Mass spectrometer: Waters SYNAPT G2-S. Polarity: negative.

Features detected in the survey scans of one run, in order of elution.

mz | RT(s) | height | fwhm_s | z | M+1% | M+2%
383.319 | 653 | 8.3e2 | 4 | - | - | -
862.602 | 654 | 5.0e2 | 12 | 1 | 24 | -
230.998 | 654 | 3.1e2 | 12 | - | - | -
173.998 | 656 | 3.0e2 | 7 | - | - | -
489.216 | 657 | 1.8e3 | 9 | 1 | 28 | 10
396.147 | 657 | 4.2e2 | 24 | - | - | -
467.063 | 657 | 3.5e2 | 9 | - | - | -
465.216 | 657 | 3.4e2 | 7 | - | - | -
577.122 | 657 | 3.1e2 | 7 | - | - | -
411.095 | 658 | 1.6e3 | 10 | - | - | -
521.155 | 658 | 1.1e3 | 8 | 1 | 44 | -
505.189 | 658 | 7.0e2 | 7 | - | - | -
369.129 | 658 | 6.9e2 | 20 | 1 | 28 | -
379.157 | 659 | 3.3e3 | 19 | 1 | 25 | -
411.096 | 659 | 1.6e3 | 17 | - | - | -
183.012 | 659 | 1.4e3 | 17 | - | - | -
451.088 | 659 | 6.4e2 | 16 | - | - | -
627.341 | 661 | 5.5e2 | 9 | - | - | -
461.093 | 661 | 4.1e2 | 10 | - | - | -
645.334 | 661 | 4.1e2 | 12 | - | - | -
377.144 | 661 | 3.8e2 | 10 | - | - | -
452.089 | 661 | 3.1e2 | 9 | - | - | -
413.095 | 661 | 3.1e2 | 16 | - | - | -
314.179 | 661 | 3.0e2 | 9 | - | - | -
441.254 | 662 | 3.1e3 | 10 | 1 | 22 | -
323.191 | 662 | 2.0e3 | 9 | 1 | 13 | -
395.131 | 662 | 6.8e2 | 18 | - | - | -
479.083 | 662 | 5.7e2 | 14 | - | - | -
433.098 | 662 | 4.5e2 | 9 | - | - | -
755.385 | 662 | 3.9e2 | 9 | - | - | -
393.107 | 662 | 3.7e2 | 12 | - | - | -
361.168 | 663 | 1.7e3 | 9 | 1 | 17 | -
323.170 | 663 | 8.5e2 | 29 | - | - | -
351.139 | 663 | 3.8e2 | 11 | - | - | -
378.157 | 663 | 3.4e2 | 7 | - | - | -
381.171 | 664 | 4.8e2 | 15 | - | - | -
495.059 | 664 | 3.0e2 | 9 | - | - | -
467.285 | 665 | 8.5e2 | 8 | 1 | 36 | -
412.100 | 665 | 5.1e2 | 11 | - | - | -
573.335 | 665 | 4.3e2 | 14 | 1 | 52 | -
485.281 | 666 | 1.7e3 | 11 | 1 | 36 | 9
397.206 | 667 | 5.1e2 | 7 | - | - | -
529.307 | 668 | 1.3e3 | 9 | 1 | 21 | -
333.008 | 669 | 3.1e2 | 8 | - | - | -
920.600 | 672 | 1.9e3 | 5 | 1 | 54 | -
367.217 | 673 | 1.4e3 | 11 | 1 | 20 | -
368.217 | 673 | 3.3e2 | 7 | - | - | -
362.239 | 678 | 3.1e2 | 10 | - | - | -
383.148 | 680 | 5.5e2 | 8 | - | - | -
465.103 | 680 | 3.9e2 | 17 | - | - | -
178.051 | 680 | 3.4e2 | 9 | - | - | -
411.243 | 681 | 7.8e2 | 11 | - | - | -
904.605 | 683 | 2.0e3 | 5 | 1 | 36 | -
409.144 | 683 | 4.2e2 | 10 | - | - | -
405.193 | 684 | 4.4e2 | 11 | - | - | -
395.171 | 684 | 3.2e2 | 10 | - | - | -
307.195 | 685 | 1.6e3 | 17 | 1 | 22 | -
327.182 | 686 | 2.6e3 | 19 | 1 | 18 | -
183.013 | 686 | 5.9e2 | 10 | - | - | -
493.098 | 687 | 3.4e2 | 11 | - | - | -
207.993 | 688 | 3.9e2 | 28 | - | - | -
393.172 | 689 | 2.3e3 | 21 | 1 | 25 | -
397.333 | 689 | 1.7e3 | 4 | 1 | 30 | -
383.143 | 689 | 6.1e2 | 13 | - | - | -
409.147 | 689 | 5.5e2 | 12 | - | - | -
362.237 | 690 | 5.5e2 | 19 | - | - | -
497.259 | 690 | 4.9e2 | 4 | - | - | -
410.160 | 690 | 4.6e2 | 19 | - | - | -
144.045 | 690 | 4.5e2 | 81 | - | - | -
455.269 | 690 | 4.1e2 | 13 | - | - | -
425.111 | 691 | 8.6e2 | 20 | - | - | -
422.984 | 691 | 7.9e2 | 64 | - | - | -
397.328 | 691 | 5.6e2 | 9 | - | - | -
327.125 | 691 | 5.3e2 | 25 | - | - | -
667.515 | 691 | 4.0e2 | 10 | 1 | 48 | -
507.274 | 692 | 7.3e2 | 11 | - | - | -
327.194 | 692 | 5.5e2 | 14 | - | - | -
193.087 | 692 | 4.2e2 | 27 | - | - | -
667.521 | 692 | 3.8e2 | 10 | 1 | 51 | -
201.860 | 692 | 3.0e2 | 9 | - | - | -
908.585 | 695 | 6.3e2 | 6 | 1 | 43 | -
310.178 | 695 | 3.1e2 | 15 | - | - | -
394.173 | 696 | 4.2e2 | 9 | - | - | -
337.185 | 696 | 3.2e2 | 28 | - | - | -
467.411 | 696 | 3.0e2 | 9 | - | - | -
411.221 | 697 | 1.3e3 | 4 | - | - | -
391.226 | 699 | 7.1e2 | 57 | - | - | -
341.197 | 699 | 3.8e2 | 4 | - | - | -
255.233 | 700 | 4.3e2 | 13 | - | - | -
381.232 | 701 | 3.8e3 | 11 | 1 | 24 | 11
214.966 | 701 | 4.9e2 | 7 | - | - | -
233.974 | 703 | 3.5e2 | 16 | - | - | -
349.206 | 707 | 5.9e2 | 15 | - | - | -
333.008 | 707 | 3.6e2 | 11 | - | - | -
341.145 | 708 | 4.5e2 | 14 | - | - | -
341.201 | 709 | 7.5e2 | 6 | - | - | -
736.496 | 709 | 3.0e2 | 10 | 1 | 55 | -
425.258 | 710 | 1.4e3 | 12 | 1 | 33 | -
411.349 | 711 | 4.1e2 | 5 | - | - | -
321.211 | 712 | 2.7e3 | 14 | 1 | 25 | -
351.222 | 713 | 5.9e2 | 13 | - | - | -
836.585 | 714 | 5.3e2 | 44 | - | - | -
357.159 | 714 | 3.6e2 | 10 | - | - | -
340.204 | 716 | 3.1e3 | 25 | - | - | -
423.159 | 716 | 3.4e2 | 5 | - | - | -
407.188 | 717 | 1.0e3 | 23 | 1 | 27 | -
341.197 | 717 | 9.0e2 | 18 | 1 | 22 | -
481.301 | 718 | 3.8e2 | 10 | - | - | -
507.276 | 719 | 5.7e2 | 17 | - | - | -
469.284 | 720 | 5.6e2 | 17 | 1 | 47 | -
271.064 | 720 | 3.3e2 | 11 | - | - | -
423.163 | 720 | 3.2e2 | 10 | - | - | -
467.414 | 722 | 3.0e2 | 7 | - | - | -
824.547 | 724 | 5.1e2 | 15 | - | - | -
513.313 | 724 | 4.3e2 | 15 | - | - | -
253.051 | 724 | 3.4e2 | 8 | - | - | -
248.974 | 724 | 3.0e2 | 11 | - | - | -
144.045 | 725 | 6.4e2 | 22 | - | - | -
128.928 | 727 | 6.6e2 | 7 | - | - | -
224.002 | 728 | 1.1e3 | 68 | 1 | 22 | -
737.595 | 728 | 3.2e2 | 9 | - | - | -
326.188 | 729 | 3.8e2 | 18 | - | - | -
228.010 | 729 | 3.0e2 | 45 | - | - | -
335.226 | 730 | 4.3e2 | 12 | - | - | -
555.285 | 730 | 4.2e2 | 31 | - | - | -
395.248 | 730 | 4.1e2 | 16 | - | - | -
289.974 | 732 | 8.6e2 | 69 | - | - | -
438.980 | 732 | 3.4e2 | 14 | - | - | -
723.581 | 732 | 3.3e2 | 16 | - | - | -
507.279 | 733 | 4.8e2 | 14 | - | - | -
483.273 | 734 | 3.5e2 | 31 | - | - | -
681.536 | 734 | 3.0e2 | 14 | - | - | -
279.164 | 735 | 4.3e2 | 27 | - | - | -
322.047 | 736 | 3.7e2 | 33 | - | - | -
280.974 | 737 | 6.9e2 | 62 | - | - | -
838.503 | 737 | 3.5e2 | 13 | - | - | -
770.516 | 739 | 2.0e3 | 15 | 1 | 40 | -
187.099 | 739 | 3.3e2 | 10 | - | - | -
129.976 | 740 | 4.5e2 | 11 | - | - | -
160.018 | 740 | 4.5e2 | 4 | - | - | -
922.616 | 740 | 4.2e2 | 7 | - | - | -
305.948 | 741 | 3.9e2 | 64 | - | - | -
440.958 | 741 | 3.8e2 | 49 | - | - | -
365.237 | 742 | 7.2e2 | 12 | - | - | -
349.003 | 742 | 3.1e2 | 28 | - | - | -
985.613 | 744 | 7.6e2 | 5 | 1 | 54 | -
205.979 | 744 | 6.3e2 | 7 | - | - | -
213.015 | 744 | 3.0e2 | 8 | - | - | -
439.960 | 745 | 4.6e2 | 15 | - | - | -
771.523 | 746 | 5.2e2 | 7 | 1 | 70 | -
297.155 | 746 | 3.5e2 | 15 | - | - | -
440.953 | 747 | 3.5e2 | 9 | - | - | -
529.068 | 747 | 3.1e2 | 28 | - | - | -
224.003 | 748 | 8.4e2 | 10 | - | - | -
354.147 | 751 | 3.0e2 | 24 | - | - | -
377.247 | 752 | 6.0e2 | 69 | - | - | -
640.628 | 753 | 5.0e2 | 8 | - | - | -
465.305 | 753 | 4.4e2 | 6 | - | - | -
858.569 | 754 | 9.5e2 | 17 | 1 | 46 | 24
836.592 | 755 | 4.0e2 | 7 | - | - | -
157.012 | 755 | 3.6e2 | 17 | - | - | -
209.080 | 755 | 3.6e2 | 11 | - | - | -
208.992 | 755 | 3.0e2 | 28 | - | - | -
906.621 | 756 | 5.9e2 | 6 | 1 | 62 | -
128.928 | 756 | 5.0e2 | 29 | - | - | -
353.143 | 757 | 9.6e2 | 50 | 1 | 35 | -
144.046 | 757 | 4.1e2 | 18 | - | - | -
369.174 | 757 | 4.0e2 | 36 | - | - | -
440.950 | 757 | 3.4e2 | 6 | - | - | -
320.037 | 758 | 4.3e2 | 59 | - | - | -
384.192 | 759 | 8.1e2 | 55 | - | - | -
423.988 | 759 | 4.1e2 | 20 | - | - | -
160.018 | 760 | 5.0e2 | 9 | - | - | -
425.364 | 761 | 1.1e3 | 5 | 1 | 23 | -
808.553 | 763 | 2.0e3 | 18 | - | - | -
834.569 | 763 | 1.3e3 | 26 | 1 | 52 | -
525.290 | 763 | 3.9e2 | 5 | - | - | -
810.560 | 763 | 3.0e2 | 28 | - | - | -
748.525 | 764 | 5.1e2 | 9 | - | - | -
327.128 | 765 | 6.5e2 | 38 | - | - | -
409.263 | 765 | 3.6e2 | 9 | - | - | -
354.147 | 765 | 3.5e2 | 10 | - | - | -
809.556 | 766 | 1.0e3 | 19 | - | - | -
367.159 | 766 | 3.0e2 | 11 | - | - | -
357.160 | 768 | 3.2e2 | 7 | - | - | -
862.594 | 769 | 3.2e2 | 24 | - | - | -
121.029 | 771 | 5.7e2 | 8 | - | - | -
800.561 | 771 | 4.0e2 | 10 | - | - | -
860.584 | 772 | 1.5e3 | 26 | - | - | -
129.977 | 772 | 3.8e2 | 11 | - | - | -
738.511 | 773 | 4.1e2 | 27 | - | - | -
439.254 | 775 | 7.1e2 | 5 | 1 | 30 | -
321.210 | 776 | 4.5e2 | 27 | - | - | -
861.587 | 777 | 7.6e2 | 22 | - | - | -
439.964 | 778 | 4.1e2 | 9 | - | - | -
224.004 | 779 | 3.9e2 | 11 | - | - | -
187.098 | 779 | 3.2e2 | 30 | - | - | -
283.264 | 780 | 3.4e2 | 17 | - | - | -
377.239 | 781 | 4.5e2 | 16 | - | - | -
695.551 | 781 | 4.0e2 | 15 | - | - | -
